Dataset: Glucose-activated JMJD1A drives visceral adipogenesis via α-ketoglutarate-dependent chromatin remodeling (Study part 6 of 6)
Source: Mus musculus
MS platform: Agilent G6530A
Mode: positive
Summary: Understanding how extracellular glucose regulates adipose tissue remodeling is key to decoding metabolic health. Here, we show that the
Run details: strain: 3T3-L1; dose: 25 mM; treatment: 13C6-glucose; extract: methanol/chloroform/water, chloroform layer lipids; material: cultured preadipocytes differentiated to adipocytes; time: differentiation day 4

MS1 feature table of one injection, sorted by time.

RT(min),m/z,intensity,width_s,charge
8.70,697.530,7.9e2,9,-
8.70,698.531,5.8e2,6,-
8.70,387.273,5.6e2,19,-
8.70,701.545,4.5e2,7,-
8.70,854.056,3.6e2,81,-
8.70,283.296,3.4e2,3,-
8.70,757.536,2.5e2,11,-
8.71,252.187,1.0e3,40,-
8.71,488.394,8.8e2,4,-
8.71,699.535,6.5e2,7,-
8.71,810.524,5.3e2,14,1
8.71,720.552,5.2e2,8,-
8.71,700.541,4.8e2,7,-
8.71,714.513,4.5e2,7,-
8.71,101.071,3.0e2,10,-
8.71,800.563,3.0e2,11,-
8.72,168.036,2.7e2,16,-
8.73,836.541,8.4e2,9,1
8.73,726.505,4.8e2,11,-
8.73,616.526,4.3e2,8,-
8.73,225.135,3.7e2,9,-
8.73,654.536,2.6e2,10,-
8.74,150.025,4.7e2,14,-
8.74,400.349,3.6e2,13,-
8.74,825.549,3.6e2,12,1
8.74,822.528,3.6e2,6,-
8.74,618.534,3.2e2,7,-
8.74,619.535,3.1e2,7,-
8.74,740.519,2.8e2,9,1
8.75,792.510,2.8e2,5,-
8.75,241.215,2.8e2,19,-
8.76,239.152,2.9e2,13,-
8.76,396.354,2.5e2,15,-
8.77,122.097,2.9e2,18,-
8.77,188.128,2.7e2,7,-
8.78,584.539,6.2e2,10,-
8.78,437.404,2.6e2,8,-
8.80,399.346,1.0e3,11,-
8.80,585.532,4.2e2,6,-
8.80,586.544,4.0e2,11,-
8.80,587.548,3.9e2,9,-
8.80,109.101,3.7e2,21,-
8.80,798.552,3.2e2,12,-
8.80,425.363,2.7e2,39,-
8.81,339.344,6.4e2,18,-
8.81,101.066,2.6e2,7,-
8.82,685.529,8.1e2,5,-
8.82,686.532,5.9e2,7,-
8.82,425.359,3.2e2,9,-
8.82,311.317,3.0e2,4,-
8.83,583.537,5.5e2,10,-
8.83,824.545,3.5e2,10,-
8.83,757.528,2.5e2,6,-
8.84,734.542,8.4e2,7,1
8.84,611.538,8.2e2,9,1
8.84,688.535,3.7e2,7,-
8.84,639.528,2.8e2,11,-
8.85,735.550,6.8e2,5,-
8.85,324.236,2.9e2,5,-
8.85,775.581,2.5e2,4,-
8.85,205.144,2.5e2,6,-
8.86,111.089,3.5e2,31,-
8.86,283.265,3.2e2,15,-
8.86,280.159,3.0e2,4,-
8.86,114.109,3.0e2,17,-
8.86,812.538,2.9e2,13,1
8.86,127.083,2.8e2,17,-
8.87,863.561,4.1e2,8,1
8.87,255.231,3.4e2,5,-
8.87,144.105,2.8e2,10,-
8.87,588.553,2.8e2,10,-
8.88,385.345,3.4e2,6,-
8.88,591.542,2.6e2,6,-
8.90,269.215,5.7e2,11,-
8.90,738.559,5.1e2,8,1
8.90,768.545,4.4e2,12,-
8.90,769.547,3.8e2,13,-
8.90,770.553,3.6e2,9,-
8.90,824.554,3.2e2,6,-
8.90,610.555,2.7e2,10,-
8.91,342.280,2.8e2,6,-
8.92,237.182,4.7e2,34,-
8.92,168.122,2.8e2,12,-
8.94,651.534,6.3e2,10,1
8.95,674.474,3.6e2,7,1
8.96,1408.033,8.0e2,4,1
8.96,686.473,4.6e2,6,-
8.96,791.551,3.3e2,11,-
8.97,225.133,3.6e2,13,-
8.98,677.554,5.4e2,6,-
8.98,723.560,3.3e2,4,-
8.98,633.550,2.6e2,11,-
8.99,269.217,3.8e2,11,-
9.01,498.450,5.3e2,4,-
9.01,174.130,3.9e2,8,-
9.01,791.540,3.4e2,8,-
9.01,102.127,3.4e2,10,-
9.01,285.280,3.1e2,4,-
9.01,207.161,3.0e2,6,-
9.01,122.093,2.9e2,5,-
